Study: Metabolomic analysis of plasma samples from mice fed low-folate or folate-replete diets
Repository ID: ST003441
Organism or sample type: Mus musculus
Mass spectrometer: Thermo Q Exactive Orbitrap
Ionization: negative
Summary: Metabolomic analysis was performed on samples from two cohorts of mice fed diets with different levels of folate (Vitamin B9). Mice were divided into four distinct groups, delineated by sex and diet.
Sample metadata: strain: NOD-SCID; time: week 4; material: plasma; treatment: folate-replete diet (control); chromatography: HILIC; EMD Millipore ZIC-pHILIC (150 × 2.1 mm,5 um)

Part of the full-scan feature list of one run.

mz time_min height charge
114.936 0.17 1.8e5 -
125.900 0.29 6.3e4 -
79.957 0.78 4.1e4 -
125.900 1.04 6.9e4 -
196.867 1.12 1.1e5 -
139.007 1.16 4.6e5 -
79.957 1.28 4.3e4 -
212.835 1.30 7.1e4 -
194.869 1.39 1.1e5 -
214.833 1.39 7.2e4 -
205.833 1.43 5.7e4 -
81.046 1.43 4.7e4 -
203.835 1.45 5.8e4 -
169.834 1.47 5.5e4 -
369.010 1.49 8.5e4 -
365.017 1.51 4.0e5 2
368.012 1.51 2.9e5 2
297.094 1.51 1.5e5 -
315.073 1.51 1.1e5 -
298.093 1.51 1.0e5 -
299.100 1.51 7.3e4 -
669.076 1.53 2.7e5 -
769.509 1.53 2.3e5 1
298.083 1.53 2.1e5 2
667.079 1.53 1.6e5 -
901.371 1.53 1.4e5 -
280.113 1.53 1.3e5 -
314.075 1.53 1.1e5 -
96.398 1.53 8.9e4 -
765.562 1.53 8.0e4 -
79.957 1.53 7.0e4 -
793.508 1.53 6.3e4 -
745.509 1.54 4.4e5 -
860.544 1.54 3.9e5 -
534.303 1.54 3.7e5 1
561.491 1.54 3.2e5 -
881.525 1.54 3.2e5 1
590.448 1.54 2.9e5 1
604.464 1.54 2.4e5 -
671.073 1.54 2.4e5 1
266.226 1.54 1.9e5 2
619.484 1.54 1.6e5 -
529.217 1.54 1.4e5 -
588.468 1.54 1.3e5 -
280.743 1.54 1.1e5 -
136.863 1.54 1.0e5 -
72.703 1.54 9.4e4 -
289.078 1.54 8.8e4 -
162.983 1.54 8.6e4 -
507.371 1.54 8.6e4 -
553.427 1.54 8.4e4 -
223.799 1.54 7.6e4 -
298.102 1.54 7.4e4 -
748.533 1.54 7.0e4 -
221.801 1.54 6.3e4 -
626.274 1.56 4.6e5 -
279.735 1.56 3.6e5 -
434.310 1.56 3.3e5 -
616.465 1.56 3.2e5 -
277.720 1.56 3.2e5 -
574.454 1.56 3.0e5 -
473.284 1.56 3.0e5 1
773.540 1.56 2.9e5 -
533.458 1.56 2.6e5 1
456.275 1.56 2.6e5 -
367.359 1.56 1.9e5 -
284.296 1.56 1.9e5 -
531.443 1.56 1.8e5 -
326.271 1.56 1.6e5 -
653.305 1.56 1.6e5 -
653.518 1.56 1.6e5 -
655.534 1.56 1.2e5 -
321.211 1.56 9.7e4 -
341.005 1.56 8.7e4 -
696.473 1.56 8.6e4 -
501.766 1.56 8.4e4 -
105.043 1.56 7.6e4 -
264.712 1.56 7.6e4 -
98.508 1.56 7.3e4 -
817.508 1.56 6.4e4 -
95.395 1.56 6.0e4 -
535.401 1.56 5.8e4 -
501.396 1.58 4.0e5 -
834.528 1.58 3.7e5 -
339.328 1.58 3.4e5 -
575.472 1.58 3.1e5 1
286.223 1.58 3.0e5 2
771.525 1.58 2.4e5 1
529.427 1.58 2.4e5 1
125.900 1.58 2.4e5 -
788.526 1.58 1.7e5 -
500.758 1.58 1.5e5 -
697.296 1.58 1.5e5 -
889.575 1.58 1.3e5 -
506.272 1.58 1.2e5 -
855.511 1.58 1.0e5 -
837.554 1.58 8.9e4 -
645.514 1.58 8.8e4 -
743.547 1.58 8.2e4 -
720.473 1.58 6.4e4 -
98.398 1.60 4.6e5 -
328.287 1.60 4.4e5 -
93.621 1.60 3.6e5 -
890.560 1.60 3.5e5 -
96.288 1.60 2.9e5 -
577.486 1.60 2.6e5 -
503.412 1.60 1.9e5 -
93.732 1.60 1.7e5 -
358.284 1.60 1.6e5 -
96.399 1.60 1.5e5 -
95.283 1.60 1.3e5 -
98.174 1.60 7.9e4 -
746.516 1.62 3.8e5 -
864.546 1.62 3.2e5 -
721.484 1.62 2.7e5 1
499.380 1.62 2.5e5 -
90.952 1.62 1.9e5 -
474.368 1.62 1.7e5 -
812.550 1.62 1.5e5 -
505.427 1.62 1.3e5 -
250.195 1.64 4.6e5 -
288.239 1.64 3.0e5 -
224.179 1.64 2.6e5 -
740.526 1.64 2.6e5 -
761.551 1.64 1.9e5 -
757.562 1.64 1.8e5 -
357.281 1.66 4.0e5 -
287.231 1.66 3.8e5 2
365.344 1.66 2.9e5 -
116.935 1.66 2.7e5 -
259.200 1.66 2.1e5 -
93.732 1.66 2.0e5 -
98.396 1.66 1.8e5 -
447.349 1.68 4.8e5 -
671.468 1.68 4.7e5 -
738.511 1.68 4.7e5 -
763.567 1.68 4.4e5 -
281.269 1.68 3.9e5 -
91.065 1.68 3.6e5 -
742.543 1.68 2.7e5 -
695.470 1.68 2.7e5 -
98.510 1.68 2.5e5 -
321.244 1.68 2.5e5 -
673.485 1.68 2.5e5 -
94.069 1.68 2.5e5 -
258.191 1.68 2.4e5 -
535.474 1.68 2.2e5 -
836.551 1.68 2.1e5 -
93.845 1.68 1.8e5 -
766.545 1.70 4.3e5 -
909.555 1.70 3.4e5 -
764.528 1.70 3.3e5 -
747.521 1.70 3.3e5 -
780.560 1.70 2.9e5 -
612.392 1.70 2.7e5 -
91.178 1.70 2.6e5 -
390.241 1.70 2.5e5 -
722.518 1.70 2.5e5 -
832.575 1.70 2.2e5 -
723.499 1.70 2.1e5 -
714.513 1.70 2.0e5 -
297.281 1.72 4.0e5 -
70.314 1.72 3.7e5 -
725.516 1.72 3.4e5 -
573.455 1.72 3.4e5 -
329.192 1.72 3.1e5 -
327.291 1.72 2.8e5 -
71.013 1.72 2.8e5 -
312.300 1.72 2.5e5 -
509.290 1.72 2.1e5 -
71.013 1.72 1.3e5 -
419.318 1.74 4.9e5 -
443.318 1.74 4.8e5 -
473.365 1.74 4.7e5 -
231.168 1.74 4.3e5 -
388.156 1.74 3.8e5 -
247.171 1.74 3.3e5 -
475.380 1.74 3.2e5 -
386.238 1.74 3.0e5 -
726.515 1.74 2.9e5 -
631.347 1.74 2.7e5 -
325.276 1.74 2.3e5 -
293.249 1.74 2.2e5 -
477.396 1.74 2.1e5 -
356.268 1.74 2.0e5 -
699.500 1.75 4.1e5 -
281.122 1.75 3.8e5 -
421.334 1.75 3.7e5 -
501.301 1.75 3.3e5 -
449.365 1.75 3.2e5 -
672.472 1.75 2.7e5 -
283.228 1.75 2.7e5 -
767.550 1.75 2.3e5 -
471.349 1.75 2.3e5 -
309.273 1.75 2.0e5 -
195.176 1.77 4.2e5 -
196.985 1.77 3.3e5 -
583.259 1.77 3.3e5 -
507.254 1.77 3.1e5 -
849.610 1.77 3.1e5 -
205.160 1.77 2.9e5 -
90.954 1.79 4.7e5 -
367.287 1.79 4.6e5 -
291.037 1.79 4.2e5 -
482.240 1.79 4.2e5 -
376.252 1.79 4.2e5 -
265.181 1.79 4.1e5 -
312.173 1.79 3.7e5 -
254.250 1.79 3.6e5 -
300.264 1.79 3.3e5 -
415.287 1.79 2.9e5 -
750.550 1.79 2.5e5 -
98.509 1.79 2.4e5 -
508.259 1.79 2.3e5 -
598.317 1.79 1.9e5 -
78.958 1.79 1.7e5 -
496.282 1.79 1.4e5 -
319.229 1.81 4.9e5 -
339.255 1.81 3.2e5 -
463.344 1.81 3.2e5 -
598.374 1.81 3.0e5 -
257.213 1.81 2.1e5 -
335.223 1.81 1.9e5 -
134.865 1.83 4.0e5 -
469.366 1.83 3.5e5 -
254.177 1.83 2.8e5 -
125.900 1.83 2.7e5 -
125.001 1.83 2.6e5 -
564.333 1.83 2.2e5 -
235.134 1.83 2.1e5 -
790.545 1.83 1.8e5 -
361.240 1.83 1.8e5 -
484.259 1.85 4.5e5 1
211.171 1.85 3.8e5 -
896.603 1.85 2.2e5 -
101.061 1.85 2.1e5 -
96.978 1.85 2.0e5 -
283.192 1.85 1.6e5 -
578.312 1.87 4.8e5 -
570.344 1.87 4.3e5 -
550.316 1.87 4.2e5 1
183.103 1.87 3.7e5 -
226.182 1.87 3.0e5 -
929.578 1.87 2.9e5 1
269.140 1.87 2.8e5 -
209.119 1.87 2.4e5 -
461.329 1.87 2.2e5 -
431.220 1.87 2.2e5 -
240.161 1.87 2.0e5 -
78.959 1.87 1.7e5 -
219.140 1.87 1.6e5 -
431.318 1.87 1.6e5 -
818.602 1.87 1.4e5 -
748.531 1.87 1.1e5 -
910.558 1.87 1.1e5 -
371.209 1.89 2.6e5 -
503.301 1.89 2.3e5 -
504.309 1.89 2.1e5 -
249.150 1.89 1.8e5 -
163.124 1.89 1.7e5 -
905.578 1.89 1.6e5 -
429.302 1.89 1.5e5 -
509.290 1.89 1.5e5 -
250.145 1.91 4.8e5 -
252.161 1.91 2.8e5 -
228.161 1.91 2.6e5 -
287.223 1.91 2.5e5 -
523.361 1.91 1.8e5 -
574.317 1.91 1.8e5 -
251.130 1.91 1.8e5 -
942.592 1.91 1.7e5 -
201.150 1.91 1.3e5 -
96.968 1.91 1.2e5 -
96.969 1.91 1.2e5 -
423.252 1.91 1.1e5 -
481.314 1.93 4.4e5 -
149.010 1.93 3.9e5 -
419.258 1.93 2.9e5 -
270.172 1.93 2.9e5 -
149.134 1.93 2.6e5 -
166.041 1.93 2.2e5 -
956.607 1.93 2.1e5 -
579.315 1.93 1.9e5 -
609.364 1.93 1.8e5 -
568.329 1.93 1.6e5 -
498.263 1.93 1.2e5 -
211.134 1.95 4.1e5 -
952.576 1.95 3.4e5 1
179.092 1.95 3.1e5 -
580.393 1.95 2.7e5 -
492.250 1.95 2.3e5 -
542.347 1.95 2.3e5 -
181.124 1.95 2.2e5 -
327.255 1.95 1.8e5 -
700.505 1.95 1.4e5 -
433.253 1.95 1.4e5 -
308.297 1.95 1.1e5 -
492.311 1.97 4.3e5 1
954.590 1.97 2.8e5 -
149.097 1.97 2.3e5 -
540.331 1.97 2.2e5 -
989.666 1.97 2.1e5 -
156.116 1.97 2.1e5 -
381.205 1.97 1.5e5 -
279.254 1.97 1.4e5 -
611.381 1.97 1.3e5 -
918.590 1.97 1.2e5 -
889.576 1.97 1.2e5 -
224.130 1.98 4.9e5 -
121.102 1.98 2.4e5 -
365.141 1.98 2.0e5 -
351.219 1.98 1.3e5 -
389.271 1.98 1.2e5 -
794.560 1.98 1.1e5 -
540.311 1.98 8.3e4 -
94.180 1.98 8.1e4 -
325.239 2.00 3.6e5 -
245.049 2.00 3.1e5 -
162.116 2.00 3.0e5 -
177.092 2.00 2.1e5 -
345.208 2.00 2.0e5 -
369.157 2.00 1.6e5 -
409.208 2.00 1.3e5 -
157.051 2.00 8.1e4 -
311.224 2.02 5.0e5 -
904.574 2.02 3.5e5 -
203.129 2.02 3.2e5 -
187.089 2.02 2.7e5 -
455.220 2.02 1.8e5 -
425.232 2.02 1.7e5 -
521.345 2.02 1.6e5 -
339.689 2.02 1.5e5 -
170.119 2.02 1.4e5 -
94.068 2.02 1.3e5 -
272.187 2.02 1.1e5 -
758.574 2.02 1.1e5 -
214.182 2.02 1.1e5 -
168.082 2.02 9.7e4 -
530.302 2.02 8.8e4 -
256.192 2.04 2.4e5 -
147.118 2.04 1.5e5 -
277.145 2.04 1.4e5 -
333.208 2.04 1.2e5 -
109.041 2.04 1.1e5 -
421.334 2.04 1.0e5 -
199.000 2.04 8.4e4 -
375.186 2.06 4.1e5 1
163.077 2.06 3.9e5 -
158.119 2.06 1.9e5 -
367.141 2.06 1.2e5 -
321.193 2.08 2.4e5 -
187.098 2.08 2.3e5 -
154.100 2.08 2.0e5 -
874.620 2.08 1.4e5 -
136.863 2.08 1.2e5 -
143.072 2.08 9.6e4 -
145.124 2.08 8.9e4 -
96.735 2.08 6.7e4 -
309.208 2.10 3.9e5 -
225.150 2.10 2.0e5 -
347.154 2.10 1.8e5 -
764.569 2.10 1.4e5 -
591.320 2.10 1.2e5 -
243.174 2.10 9.6e4 -
542.309 2.10 9.4e4 -
668.402 2.12 2.2e5 -
415.198 2.12 1.9e5 -
229.145 2.12 1.6e5 -
116.929 2.12 9.0e4 -
130.931 2.12 8.0e4 -
142.100 2.14 4.7e5 -
295.156 2.14 3.2e5 -
405.266 2.14 2.7e5 -
295.192 2.14 2.5e5 -
297.208 2.14 2.1e5 -
94.069 2.14 1.4e5 -
344.209 2.14 1.3e5 -
250.055 2.14 1.2e5 -
784.592 2.14 1.0e5 -
231.161 2.14 8.9e4 -
197.119 2.14 7.1e4 -
173.119 2.16 4.4e5 -
186.114 2.16 3.7e5 -
125.900 2.16 2.0e5 -
245.140 2.16 2.0e5 -
307.192 2.16 1.7e5 -
196.098 2.16 1.7e5 -
292.128 2.16 1.6e5 -
199.134 2.16 1.4e5 -
263.202 2.16 1.2e5 -
240.125 2.16 8.4e4 -
179.035 2.18 4.3e5 -
188.039 2.18 4.1e5 -
380.258 2.18 4.0e5 1
376.227 2.18 4.0e5 -
246.114 2.18 3.9e5 -
142.070 2.18 3.4e5 -
263.150 2.18 3.2e5 -
303.128 2.18 3.2e5 -
249.186 2.18 3.0e5 -
